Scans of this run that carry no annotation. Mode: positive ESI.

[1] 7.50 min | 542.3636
ions:
  - mass: 74.0603
    RelativeIntensity: 2.0
  - mass: 161.0977
    RelativeIntensity: 1.9
  - mass: 261.1025
    RelativeIntensity: 2.2
  - mass: 270.1189
    RelativeIntensity: 2.2
  - mass: 307.2263
    RelativeIntensity: 2.5
  - mass: 524.3588
    RelativeIntensity: 62.2
  - mass: 525.3622
    RelativeIntensity: 22.9
  - mass: 526.3632
    RelativeIntensity: 2.6
  - mass: 539.2767
    RelativeIntensity: 2.0
  - mass: 542.3683
    RelativeIntensity: 100.0

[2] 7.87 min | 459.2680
ions:
  - mass: 91.0537
    RelativeIntensity: 6.3
  - mass: 121.0132
    RelativeIntensity: 44.0
  - mass: 137.0082
    RelativeIntensity: 38.3
  - mass: 153.0036
    RelativeIntensity: 26.1
  - mass: 155.0188
    RelativeIntensity: 16.2
  - mass: 171.0143
    RelativeIntensity: 64.7
  - mass: 172.0142
    RelativeIntensity: 9.1
  - mass: 178.0358
    RelativeIntensity: 4.8
  - mass: 263.1283
    RelativeIntensity: 13.6
  - mass: 279.1226
    RelativeIntensity: 8.2
  - mass: 281.1379
    RelativeIntensity: 22.7
  - mass: 282.1405
    RelativeIntensity: 4.6
  - mass: 297.1342
    RelativeIntensity: 11.3
  - mass: 298.1344
    RelativeIntensity: 4.7
  - mass: 299.1496
    RelativeIntensity: 100.0
  - mass: 300.1512
    RelativeIntensity: 24.6
  - mass: 301.1463
    RelativeIntensity: 9.4
  - mass: 315.1438
    RelativeIntensity: 8.2

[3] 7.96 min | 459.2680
ions:
  - mass: 91.0544
    RelativeIntensity: 4.3
  - mass: 121.0132
    RelativeIntensity: 45.8
  - mass: 122.0134
    RelativeIntensity: 4.6
  - mass: 137.0083
    RelativeIntensity: 38.3
  - mass: 153.0024
    RelativeIntensity: 17.8
  - mass: 155.0185
    RelativeIntensity: 14.1
  - mass: 171.0136
    RelativeIntensity: 59.9
  - mass: 172.0132
    RelativeIntensity: 10.5
  - mass: 263.1284
    RelativeIntensity: 16.7
  - mass: 279.1239
    RelativeIntensity: 8.9
  - mass: 281.1385
    RelativeIntensity: 22.6
  - mass: 282.1408
    RelativeIntensity: 7.8
  - mass: 297.1330
    RelativeIntensity: 12.5
  - mass: 299.1493
    RelativeIntensity: 100.0
  - mass: 300.1509
    RelativeIntensity: 20.5
  - mass: 301.1463
    RelativeIntensity: 6.5
  - mass: 315.1453
    RelativeIntensity: 7.2
  - mass: 459.2744
    RelativeIntensity: 17.8

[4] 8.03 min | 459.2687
ions:
  - mass: 91.0545
    RelativeIntensity: 7.3
  - mass: 121.0134
    RelativeIntensity: 49.3
  - mass: 122.0133
    RelativeIntensity: 6.4
  - mass: 137.0085
    RelativeIntensity: 53.8
  - mass: 153.0032
    RelativeIntensity: 24.0
  - mass: 155.0190
    RelativeIntensity: 15.7
  - mass: 171.0137
    RelativeIntensity: 64.7
  - mass: 172.0124
    RelativeIntensity: 6.6
  - mass: 263.1280
    RelativeIntensity: 19.9
  - mass: 279.1232
    RelativeIntensity: 7.8
  - mass: 281.1388
    RelativeIntensity: 29.0
  - mass: 282.1394
    RelativeIntensity: 8.1
  - mass: 297.1340
    RelativeIntensity: 11.8
  - mass: 299.1493
    RelativeIntensity: 100.0
  - mass: 300.1515
    RelativeIntensity: 25.4
  - mass: 301.1481
    RelativeIntensity: 9.5
  - mass: 315.1454
    RelativeIntensity: 9.3
  - mass: 459.2755
    RelativeIntensity: 24.1

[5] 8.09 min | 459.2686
ions:
  - mass: 91.0542
    RelativeIntensity: 7.6
  - mass: 121.0133
    RelativeIntensity: 51.0
  - mass: 122.0132
    RelativeIntensity: 5.6
  - mass: 137.0082
    RelativeIntensity: 40.6
  - mass: 138.0082
    RelativeIntensity: 5.5
  - mass: 153.0034
    RelativeIntensity: 26.3
  - mass: 155.0182
    RelativeIntensity: 15.8
  - mass: 171.0138
    RelativeIntensity: 66.7
  - mass: 172.0133
    RelativeIntensity: 9.2
  - mass: 263.1273
    RelativeIntensity: 18.6
  - mass: 279.1227
    RelativeIntensity: 11.1
  - mass: 281.1391
    RelativeIntensity: 28.5
  - mass: 297.1327
    RelativeIntensity: 15.2
  - mass: 299.1495
    RelativeIntensity: 100.0
  - mass: 300.1507
    RelativeIntensity: 20.4
  - mass: 301.1480
    RelativeIntensity: 6.6
  - mass: 315.1429
    RelativeIntensity: 10.8
  - mass: 459.2738
    RelativeIntensity: 19.4

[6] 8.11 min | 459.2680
ions:
  - mass: 91.0544
    RelativeIntensity: 8.6
  - mass: 121.0135
    RelativeIntensity: 50.1
  - mass: 122.0139
    RelativeIntensity: 6.0
  - mass: 137.0081
    RelativeIntensity: 40.2
  - mass: 153.0029
    RelativeIntensity: 24.9
  - mass: 155.0184
    RelativeIntensity: 14.1
  - mass: 171.0137
    RelativeIntensity: 57.4
  - mass: 172.0137
    RelativeIntensity: 6.6
  - mass: 263.1291
    RelativeIntensity: 17.5
  - mass: 279.1234
    RelativeIntensity: 7.1
  - mass: 281.1388
    RelativeIntensity: 29.2
  - mass: 282.1403
    RelativeIntensity: 8.7
  - mass: 297.1333
    RelativeIntensity: 13.3
  - mass: 299.1490
    RelativeIntensity: 100.0
  - mass: 300.1511
    RelativeIntensity: 24.1
  - mass: 301.1487
    RelativeIntensity: 6.4
  - mass: 315.1432
    RelativeIntensity: 9.2
  - mass: 459.2741
    RelativeIntensity: 18.1

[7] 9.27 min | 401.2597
ions:
  - mass: 69.0700
    RelativeIntensity: 100.0
  - mass: 74.0967
    RelativeIntensity: 37.2
  - mass: 79.0548
    RelativeIntensity: 40.0
  - mass: 82.0733
    RelativeIntensity: 46.1
  - mass: 109.0997
    RelativeIntensity: 40.0
  - mass: 151.1121
    RelativeIntensity: 45.0
  - mass: 199.1401
    RelativeIntensity: 37.2
  - mass: 201.1626
    RelativeIntensity: 47.2
  - mass: 203.1770
    RelativeIntensity: 44.4
  - mass: 217.1573
    RelativeIntensity: 44.4
  - mass: 225.1644
    RelativeIntensity: 42.8
  - mass: 296.2971
    RelativeIntensity: 55.0
  - mass: 311.2938
    RelativeIntensity: 88.9
  - mass: 312.3021
    RelativeIntensity: 51.1
  - mass: 340.1255
    RelativeIntensity: 38.9
  - mass: 368.1090
    RelativeIntensity: 37.8
  - mass: 399.2133
    RelativeIntensity: 49.4
  - mass: 399.3764
    RelativeIntensity: 51.7

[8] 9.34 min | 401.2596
ions:
  - mass: 45.0331
    RelativeIntensity: 1.3
  - mass: 57.0705
    RelativeIntensity: 2.6
  - mass: 67.0547
    RelativeIntensity: 2.4
  - mass: 69.0691
    RelativeIntensity: 1.8
  - mass: 81.0699
    RelativeIntensity: 2.3
  - mass: 83.0846
    RelativeIntensity: 2.9
  - mass: 107.0853
    RelativeIntensity: 2.9
  - mass: 109.0643
    RelativeIntensity: 1.6
  - mass: 109.1012
    RelativeIntensity: 1.9
  - mass: 123.1167
    RelativeIntensity: 2.9
  - mass: 135.1165
    RelativeIntensity: 1.4
  - mass: 137.0589
    RelativeIntensity: 2.5
  - mass: 147.1155
    RelativeIntensity: 1.5
  - mass: 158.1077
    RelativeIntensity: 1.7
  - mass: 296.1296
    RelativeIntensity: 1.5
  - mass: 296.2978
    RelativeIntensity: 1.4
  - mass: 367.1142
    RelativeIntensity: 1.4
  - mass: 401.2653
    RelativeIntensity: 100.0

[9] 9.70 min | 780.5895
ions:
  - mass: 184.0732
    RelativeIntensity: 29.8
  - mass: 185.0758
    RelativeIntensity: 2.1
  - mass: 262.2552
    RelativeIntensity: 9.0
  - mass: 263.2565
    RelativeIntensity: 2.2
  - mass: 285.2396
    RelativeIntensity: 5.0
  - mass: 313.2720
    RelativeIntensity: 4.2
  - mass: 502.4628
    RelativeIntensity: 5.9
  - mass: 503.4669
    RelativeIntensity: 3.0
  - mass: 520.4736
    RelativeIntensity: 9.0
  - mass: 521.4755
    RelativeIntensity: 6.7
  - mass: 522.4838
    RelativeIntensity: 1.1
  - mass: 523.4712
    RelativeIntensity: 3.2
  - mass: 705.4949
    RelativeIntensity: 1.4
  - mass: 762.5827
    RelativeIntensity: 2.7
  - mass: 763.5884
    RelativeIntensity: 1.2
  - mass: 764.5659
    RelativeIntensity: 2.2
  - mass: 778.5813
    RelativeIntensity: 3.5
  - mass: 780.6002
    RelativeIntensity: 100.0

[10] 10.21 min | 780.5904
ions:
  - mass: 184.0731
    RelativeIntensity: 64.1
  - mass: 285.2428
    RelativeIntensity: 4.8
  - mass: 313.2729
    RelativeIntensity: 4.5
  - mass: 387.2880
    RelativeIntensity: 4.9
  - mass: 502.4640
    RelativeIntensity: 2.7
  - mass: 762.5493
    RelativeIntensity: 3.7
  - mass: 762.5894
    RelativeIntensity: 75.0
  - mass: 763.5934
    RelativeIntensity: 31.8
  - mass: 764.5934
    RelativeIntensity: 9.5
  - mass: 778.5623
    RelativeIntensity: 52.5
  - mass: 780.6004
    RelativeIntensity: 100.0

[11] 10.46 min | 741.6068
ions:
  - mass: 60.0803
    RelativeIntensity: 1.8
  - mass: 70.0645
    RelativeIntensity: 1.2
  - mass: 116.0703
    RelativeIntensity: 3.1
  - mass: 184.0741
    RelativeIntensity: 2.0
  - mass: 265.2519
    RelativeIntensity: 1.5
  - mass: 380.3160
    RelativeIntensity: 39.3
  - mass: 381.3196
    RelativeIntensity: 9.2
  - mass: 398.3264
    RelativeIntensity: 2.6
  - mass: 439.3899
    RelativeIntensity: 8.5
  - mass: 440.3930
    RelativeIntensity: 2.9
  - mass: 741.6152
    RelativeIntensity: 100.0

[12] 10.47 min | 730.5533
ions:
  - mass: 184.0730
    RelativeIntensity: 6.9
  - mass: 428.3376
    RelativeIntensity: 1.0
  - mass: 446.3476
    RelativeIntensity: 1.2
  - mass: 502.3550
    RelativeIntensity: 1.0
  - mass: 520.3652
    RelativeIntensity: 0.5
  - mass: 625.4819
    RelativeIntensity: 0.8
  - mass: 727.5999
    RelativeIntensity: 0.6
  - mass: 730.5629
    RelativeIntensity: 100.0

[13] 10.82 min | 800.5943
ions:
  - mass: 86.0969
    RelativeIntensity: 0.8
  - mass: 95.0857
    RelativeIntensity: 0.7
  - mass: 104.1067
    RelativeIntensity: 21.7
  - mass: 105.1102
    RelativeIntensity: 1.3
  - mass: 132.1017
    RelativeIntensity: 8.1
  - mass: 161.1324
    RelativeIntensity: 0.7
  - mass: 178.1078
    RelativeIntensity: 1.2
  - mass: 184.0732
    RelativeIntensity: 12.8
  - mass: 196.0728
    RelativeIntensity: 0.9
  - mass: 259.2051
    RelativeIntensity: 0.7
  - mass: 333.2422
    RelativeIntensity: 2.3
  - mass: 334.2455
    RelativeIntensity: 1.1
  - mass: 359.2563
    RelativeIntensity: 0.8
  - mass: 472.3631
    RelativeIntensity: 0.8
  - mass: 544.3617
    RelativeIntensity: 0.8
  - mass: 800.6052
    RelativeIntensity: 100.0

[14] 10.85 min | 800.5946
ions:
  - mass: 86.0967
    RelativeIntensity: 1.1
  - mass: 104.1070
    RelativeIntensity: 23.8
  - mass: 105.1100
    RelativeIntensity: 1.3
  - mass: 132.1019
    RelativeIntensity: 7.5
  - mass: 178.1073
    RelativeIntensity: 1.5
  - mass: 184.0734
    RelativeIntensity: 11.0
  - mass: 333.2428
    RelativeIntensity: 1.6
  - mass: 472.3642
    RelativeIntensity: 0.9
  - mass: 544.3669
    RelativeIntensity: 0.8
  - mass: 800.6056
    RelativeIntensity: 100.0

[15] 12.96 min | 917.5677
ions:
  - mass: 551.2652
    RelativeIntensity: 100.0
  - mass: 552.2699
    RelativeIntensity: 45.0
  - mass: 553.2730
    RelativeIntensity: 9.7
  - mass: 607.2546
    RelativeIntensity: 5.1
  - mass: 638.2731
    RelativeIntensity: 9.4
  - mass: 639.2814
    RelativeIntensity: 56.3
  - mass: 640.2847
    RelativeIntensity: 21.1
  - mass: 641.2874
    RelativeIntensity: 5.0
  - mass: 917.5814
    RelativeIntensity: 18.6

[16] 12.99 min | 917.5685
ions:
  - mass: 551.2656
    RelativeIntensity: 100.0
  - mass: 552.2695
    RelativeIntensity: 42.9
  - mass: 553.2729
    RelativeIntensity: 10.0
  - mass: 607.2546
    RelativeIntensity: 4.5
  - mass: 638.2749
    RelativeIntensity: 8.4
  - mass: 639.2825
    RelativeIntensity: 53.9
  - mass: 640.2847
    RelativeIntensity: 20.3
  - mass: 641.2889
    RelativeIntensity: 4.6
  - mass: 917.5811
    RelativeIntensity: 16.3

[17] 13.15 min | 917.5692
ions:
  - mass: 503.2438
    RelativeIntensity: 4.1
  - mass: 521.2543
    RelativeIntensity: 3.8
  - mass: 551.2653
    RelativeIntensity: 11.4
  - mass: 552.2720
    RelativeIntensity: 8.6
  - mass: 565.2458
    RelativeIntensity: 3.5
  - mass: 579.2603
    RelativeIntensity: 21.2
  - mass: 580.2640
    RelativeIntensity: 9.5
  - mass: 607.2548
    RelativeIntensity: 14.9
  - mass: 608.2597
    RelativeIntensity: 6.7
  - mass: 621.2719
    RelativeIntensity: 15.7
  - mass: 622.2737
    RelativeIntensity: 5.5
  - mass: 638.2742
    RelativeIntensity: 12.8
  - mass: 639.2811
    RelativeIntensity: 100.0
  - mass: 640.2844
    RelativeIntensity: 37.1
  - mass: 641.2871
    RelativeIntensity: 8.4
  - mass: 885.5553
    RelativeIntensity: 12.8
  - mass: 886.5580
    RelativeIntensity: 9.4
  - mass: 917.5807
    RelativeIntensity: 40.0

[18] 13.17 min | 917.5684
ions:
  - mass: 503.2444
    RelativeIntensity: 5.1
  - mass: 521.2552
    RelativeIntensity: 3.6
  - mass: 551.2648
    RelativeIntensity: 9.1
  - mass: 552.2717
    RelativeIntensity: 10.3
  - mass: 579.2606
    RelativeIntensity: 27.2
  - mass: 580.2639
    RelativeIntensity: 12.2
  - mass: 606.2459
    RelativeIntensity: 3.5
  - mass: 607.2545
    RelativeIntensity: 17.3
  - mass: 608.2587
    RelativeIntensity: 8.3
  - mass: 621.2696
    RelativeIntensity: 9.2
  - mass: 622.2747
    RelativeIntensity: 4.1
  - mass: 638.2743
    RelativeIntensity: 11.8
  - mass: 639.2819
    RelativeIntensity: 100.0
  - mass: 640.2853
    RelativeIntensity: 38.6
  - mass: 641.2881
    RelativeIntensity: 8.2
  - mass: 885.5551
    RelativeIntensity: 14.3
  - mass: 886.5587
    RelativeIntensity: 8.6
  - mass: 917.5809
    RelativeIntensity: 35.9

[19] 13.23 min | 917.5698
ions:
  - mass: 503.2455
    RelativeIntensity: 3.9
  - mass: 521.2549
    RelativeIntensity: 4.0
  - mass: 551.2646
    RelativeIntensity: 4.6
  - mass: 552.2732
    RelativeIntensity: 7.9
  - mass: 579.2598
    RelativeIntensity: 31.2
  - mass: 580.2646
    RelativeIntensity: 12.7
  - mass: 606.2480
    RelativeIntensity: 4.6
  - mass: 607.2540
    RelativeIntensity: 19.0
  - mass: 608.2574
    RelativeIntensity: 6.5
  - mass: 621.2698
    RelativeIntensity: 9.4
  - mass: 622.2733
    RelativeIntensity: 4.4
  - mass: 638.2736
    RelativeIntensity: 8.6
  - mass: 639.2813
    RelativeIntensity: 100.0
  - mass: 640.2848
    RelativeIntensity: 41.7
  - mass: 641.2889
    RelativeIntensity: 7.3
  - mass: 885.5560
    RelativeIntensity: 13.9
  - mass: 886.5574
    RelativeIntensity: 9.9
  - mass: 917.5805
    RelativeIntensity: 35.3

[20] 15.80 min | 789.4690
ions:
  - mass: 184.0737
    RelativeIntensity: 12.1
  - mass: 239.2370
    RelativeIntensity: 9.2
  - mass: 285.2423
    RelativeIntensity: 8.4
  - mass: 311.2580
    RelativeIntensity: 14.6
  - mass: 313.2743
    RelativeIntensity: 31.1
  - mass: 314.2773
    RelativeIntensity: 7.7
  - mass: 325.2356
    RelativeIntensity: 12.4
  - mass: 353.2660
    RelativeIntensity: 8.3
  - mass: 539.2905
    RelativeIntensity: 8.0
  - mass: 549.4873
    RelativeIntensity: 6.0
  - mass: 551.2507
    RelativeIntensity: 11.1
  - mass: 561.4496
    RelativeIntensity: 25.1
  - mass: 562.4544
    RelativeIntensity: 8.7
  - mass: 563.4650
    RelativeIntensity: 100.0
  - mass: 564.4689
    RelativeIntensity: 39.1
  - mass: 565.4727
    RelativeIntensity: 6.3
  - mass: 603.5398
    RelativeIntensity: 6.5
  - mass: 789.4790
    RelativeIntensity: 6.0

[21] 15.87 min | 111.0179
ions:
  - mass: 68.9946
    RelativeIntensity: 7.3
  - mass: 72.9373
    RelativeIntensity: 5.0
  - mass: 77.9983
    RelativeIntensity: 28.5
  - mass: 78.9985
    RelativeIntensity: 5.8
  - mass: 80.0341
    RelativeIntensity: 7.7
  - mass: 81.9367
    RelativeIntensity: 8.9
  - mass: 84.0025
    RelativeIntensity: 17.7
  - mass: 87.0041
    RelativeIntensity: 100.0
  - mass: 89.0020
    RelativeIntensity: 4.6
  - mass: 93.0088
    RelativeIntensity: 7.0
  - mass: 96.0095
    RelativeIntensity: 76.2
  - mass: 97.0088
    RelativeIntensity: 15.2
  - mass: 98.0134
    RelativeIntensity: 21.4
  - mass: 99.0120
    RelativeIntensity: 9.3
  - mass: 105.0145
    RelativeIntensity: 12.2
  - mass: 106.0148
    RelativeIntensity: 13.5
  - mass: 107.0196
    RelativeIntensity: 5.6
  - mass: 108.9588
    RelativeIntensity: 7.2

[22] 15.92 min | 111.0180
ions:
  - mass: 68.9933
    RelativeIntensity: 11.2
  - mass: 72.9360
    RelativeIntensity: 7.0
  - mass: 77.9979
    RelativeIntensity: 15.4
  - mass: 81.9365
    RelativeIntensity: 5.4
  - mass: 82.9969
    RelativeIntensity: 6.6
  - mass: 84.0029
    RelativeIntensity: 4.2
  - mass: 87.0040
    RelativeIntensity: 91.5
  - mass: 90.9487
    RelativeIntensity: 5.6
  - mass: 95.0121
    RelativeIntensity: 4.9
  - mass: 96.0092
    RelativeIntensity: 100.0
  - mass: 97.0082
    RelativeIntensity: 5.1
  - mass: 99.0131
    RelativeIntensity: 8.3
  - mass: 100.0104
    RelativeIntensity: 6.1
  - mass: 103.0168
    RelativeIntensity: 4.6
  - mass: 105.0151
    RelativeIntensity: 10.7
  - mass: 106.0151
    RelativeIntensity: 4.3
  - mass: 108.9578
    RelativeIntensity: 7.9
  - mass: 109.0211
    RelativeIntensity: 4.0

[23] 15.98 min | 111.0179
ions:
  - mass: 68.9927
    RelativeIntensity: 9.4
  - mass: 72.9370
    RelativeIntensity: 10.4
  - mass: 77.9981
    RelativeIntensity: 22.9
  - mass: 81.9369
    RelativeIntensity: 5.2
  - mass: 87.0040
    RelativeIntensity: 86.5
  - mass: 90.9473
    RelativeIntensity: 4.4
  - mass: 95.0118
    RelativeIntensity: 3.7
  - mass: 96.0092
    RelativeIntensity: 100.0
  - mass: 97.0092
    RelativeIntensity: 5.9
  - mass: 97.9324
    RelativeIntensity: 3.7
  - mass: 98.0135
    RelativeIntensity: 6.6
  - mass: 99.0130
    RelativeIntensity: 11.0
  - mass: 99.9477
    RelativeIntensity: 4.6
  - mass: 103.0161
    RelativeIntensity: 4.7
  - mass: 105.0141
    RelativeIntensity: 18.0
  - mass: 106.0155
    RelativeIntensity: 6.0
  - mass: 108.9582
    RelativeIntensity: 5.4
  - mass: 109.0225
    RelativeIntensity: 4.1

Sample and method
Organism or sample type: Taonia atomaria
Instrument: LCMS q-Tof
Preparation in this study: Fronds dipped 5 s in methanol; UHPLC (Kinetex phenylhexyl) with Bruker QToF Impact II, positive ESI; XCMS processing.
Material: algal surface extract
Extract: methanol, 5 s dip
Data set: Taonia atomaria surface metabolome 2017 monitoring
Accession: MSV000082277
